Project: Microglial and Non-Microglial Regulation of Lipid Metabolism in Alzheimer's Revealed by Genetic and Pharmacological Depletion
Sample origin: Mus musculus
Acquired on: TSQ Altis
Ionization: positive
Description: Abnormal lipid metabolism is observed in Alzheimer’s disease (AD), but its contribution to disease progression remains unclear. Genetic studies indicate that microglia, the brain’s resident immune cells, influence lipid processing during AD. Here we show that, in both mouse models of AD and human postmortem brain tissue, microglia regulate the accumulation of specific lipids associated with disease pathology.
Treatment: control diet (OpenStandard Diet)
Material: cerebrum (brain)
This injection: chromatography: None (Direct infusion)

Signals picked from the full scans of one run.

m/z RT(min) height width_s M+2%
825.7 5.36 4.5e5 6 -
915.4 5.36 4.0e5 18 -
905.7 5.36 4.0e5 10 -
993.9 5.36 3.1e5 26 -
617.0 5.37 8.6e5 10 -
665.8 5.37 4.9e5 16 -
902.2 5.37 3.5e5 7 -
967.9 5.38 3.5e5 18 -
936.8 5.38 3.3e5 19 -
864.0 5.40 3.9e5 8 -
981.7 5.40 3.6e5 16 -
911.4 5.40 3.5e5 10 -
958.6 5.40 3.3e5 26 -
621.0 5.41 6.4e5 7 -
714.1 5.41 5.6e5 5 -
916.1 5.41 3.3e5 6 -
844.2 5.42 3.5e5 20 -
877.0 5.42 3.5e5 17 -
980.8 5.42 3.1e5 18 -
691.0 5.44 5.5e5 7 -
704.6 5.44 5.2e5 7 -
900.0 5.44 3.7e5 9 -
943.7 5.44 3.5e5 10 -
619.0 5.45 7.3e5 18 -
827.6 5.45 5.4e5 27 -
826.1 5.45 3.6e5 18 -
882.2 5.45 3.3e5 30 -
854.6 5.46 5.5e5 17 -
883.7 5.46 4.2e5 49 -
904.6 5.46 3.7e5 25 -
711.6 5.48 5.4e5 5 -
829.3 5.48 4.3e5 14 -
824.1 5.48 3.2e5 6 -
921.1 5.48 3.2e5 32 -
925.6 5.49 4.1e5 39 -
867.9 5.50 4.0e5 22 -
837.0 5.50 3.8e5 4 -
885.9 5.50 3.8e5 17 -
715.0 5.52 7.1e5 6 -
607.7 5.52 6.1e5 6 -
886.8 5.52 4.3e5 21 -
928.7 5.52 4.2e5 292 -
912.4 5.52 3.7e5 6 -
898.2 5.52 3.6e5 8 -
941.0 5.52 3.5e5 20 -
924.1 5.52 3.4e5 16 -
952.2 5.52 3.4e5 11 -
617.6 5.53 9.6e5 6 -
650.8 5.53 7.9e5 7 -
702.5 5.53 7.0e5 40 -
687.2 5.53 6.6e5 9 -
990.8 5.53 3.5e5 68 -
972.1 5.53 3.5e5 13 -
963.6 5.53 3.4e5 55 -
974.1 5.53 3.1e5 10 -
714.2 5.54 5.1e5 8 -
858.0 5.54 4.5e5 4 -
994.8 5.54 3.3e5 304 -
870.2 5.54 3.2e5 15 -
932.6 5.54 3.2e5 15 -
893.0 5.56 4.2e5 12 -
897.7 5.56 4.1e5 35 -
875.7 5.56 4.1e5 29 -
874.5 5.56 4.0e5 40 -
981.6 5.57 3.4e5 31 -
945.0 5.57 3.1e5 35 -
647.0 5.58 7.6e5 14 -
913.4 5.58 4.3e5 15 -
942.4 5.58 4.0e5 18 -
881.6 5.58 3.8e5 38 -
965.9 5.58 3.7e5 10 -
964.5 5.58 3.7e5 63 -
997.9 5.58 3.5e5 30 -
970.6 5.58 3.3e5 11 -
993.0 5.58 3.2e5 18 -
804.3 5.60 6.9e5 6 -
605.7 5.60 4.4e5 7 -
917.6 5.60 3.8e5 19 -
864.1 5.60 3.5e5 10 -
980.6 5.60 3.1e5 12 -
827.1 5.61 4.0e5 10 -
977.8 5.61 3.9e5 302 -
876.7 5.61 3.8e5 278 -
908.0 5.61 3.5e5 11 -
958.0 5.61 3.3e5 20 -
856.8 5.62 4.6e5 21 -
931.8 5.62 3.3e5 15 -
938.5 5.64 3.5e5 37 -
947.3 5.64 3.3e5 15 -
862.7 5.65 4.4e5 27 -
919.4 5.65 3.3e5 8 -
927.5 5.65 3.3e5 6 -
690.0 5.66 6.5e5 11 -
905.4 5.66 3.6e5 19 -
969.8 5.66 3.2e5 47 -
962.9 5.66 3.2e5 34 -
724.4 5.68 1.0e6 22 -
914.1 5.68 3.9e5 11 -
985.6 5.68 3.1e5 29 -
661.2 5.69 9.2e5 20 -
716.9 5.69 6.1e5 9 -
975.6 5.69 3.9e5 14 -
878.3 5.69 3.8e5 11 -
949.7 5.69 3.8e5 34 -
979.2 5.69 3.7e5 18 -
892.1 5.69 3.6e5 23 -
931.6 5.69 3.5e5 28 -
971.5 5.69 3.5e5 14 -
953.6 5.69 3.3e5 10 -
962.0 5.69 3.2e5 6 -
983.7 5.69 3.1e5 54 -
621.3 5.70 8.5e5 88 -
723.9 5.70 8.3e5 12 -
703.2 5.70 7.5e5 18 -
722.2 5.70 7.2e5 29 -
672.9 5.70 6.8e5 7 -
886.3 5.70 3.3e5 6 -
752.3 5.72 1.0e6 6 -
621.0 5.72 7.2e5 5 -
720.9 5.72 6.2e5 18 -
720.0 5.72 5.1e5 11 -
843.6 5.72 4.8e5 44 -
666.8 5.72 4.7e5 8 -
856.6 5.72 4.5e5 35 -
919.7 5.72 3.9e5 31 -
879.0 5.72 3.8e5 11 -
894.9 5.72 3.5e5 32 -
912.1 5.72 3.3e5 15 -
918.5 5.72 3.3e5 32 -
853.6 5.73 5.1e5 21 -
855.2 5.73 4.7e5 19 -
860.7 5.73 4.3e5 53 -
945.7 5.73 3.8e5 26 -
948.0 5.73 3.4e5 21 -
979.7 5.73 3.4e5 45 -
904.7 5.74 3.9e5 32 -
831.3 5.74 3.8e5 8 -
667.6 5.76 6.1e5 3 -
871.2 5.76 4.3e5 14 -
875.5 5.76 4.1e5 17 -
845.1 5.76 4.1e5 22 -
948.8 5.76 3.7e5 20 -
889.9 5.76 3.7e5 14 -
946.4 5.76 3.4e5 10 -
989.3 5.76 3.1e5 7 -
673.3 5.77 9.6e5 35 -
913.8 5.77 5.3e5 40 -
871.6 5.77 4.2e5 22 -
888.3 5.77 4.1e5 20 -
870.2 5.77 3.7e5 9 -
916.9 5.77 3.5e5 11 -
883.0 5.77 3.5e5 5 -
730.5 5.78 9.2e5 45 -
885.5 5.78 4.9e5 25 -
869.5 5.78 4.6e5 45 -
895.7 5.78 4.3e5 17 -
859.9 5.78 4.2e5 11 -
905.7 5.78 4.2e5 55 -
924.6 5.78 4.1e5 51 -
912.8 5.78 4.0e5 48 -
911.6 5.78 4.0e5 42 -
977.7 5.78 3.9e5 17 -
893.7 5.78 3.9e5 6 -
887.3 5.78 3.9e5 16 -
890.4 5.78 3.8e5 30 -
909.2 5.78 3.3e5 15 -
973.5 5.78 3.1e5 19 -
867.0 5.80 4.5e5 5 -
920.6 5.80 3.7e5 42 -
846.9 5.80 3.7e5 12 -
826.1 5.80 3.1e5 9 -
717.0 5.81 4.2e5 10 -
705.7 5.81 4.0e5 3 -
959.8 5.82 3.3e5 42 -
677.5 5.84 7.4e5 38 -
864.6 5.84 4.6e5 14 -
873.8 5.84 3.7e5 8 -
875.8 5.85 3.8e5 13 -
661.9 5.86 6.0e5 8 -
878.7 5.86 4.7e5 9 -
881.7 5.86 4.2e5 20 -
897.1 5.86 4.0e5 7 -
903.8 5.86 3.7e5 36 -
895.4 5.88 3.7e5 15 -
871.3 5.88 3.6e5 3 -
828.2 5.89 4.6e5 18 -
853.0 5.89 4.0e5 6 -
902.0 5.89 4.0e5 19 -
659.2 5.91 9.5e5 8 -
679.7 5.91 5.5e5 8 -
876.4 5.91 3.8e5 22 -
991.5 5.91 3.2e5 25 -
916.2 5.91 3.1e5 14 -
873.3 5.91 3.1e5 12 -
827.8 5.92 5.0e5 11 -
721.0 5.92 4.9e5 9 -
863.6 5.92 4.6e5 28 -
953.5 5.92 3.6e5 10 -
970.8 5.92 3.5e5 31 -
959.6 5.92 3.4e5 32 -
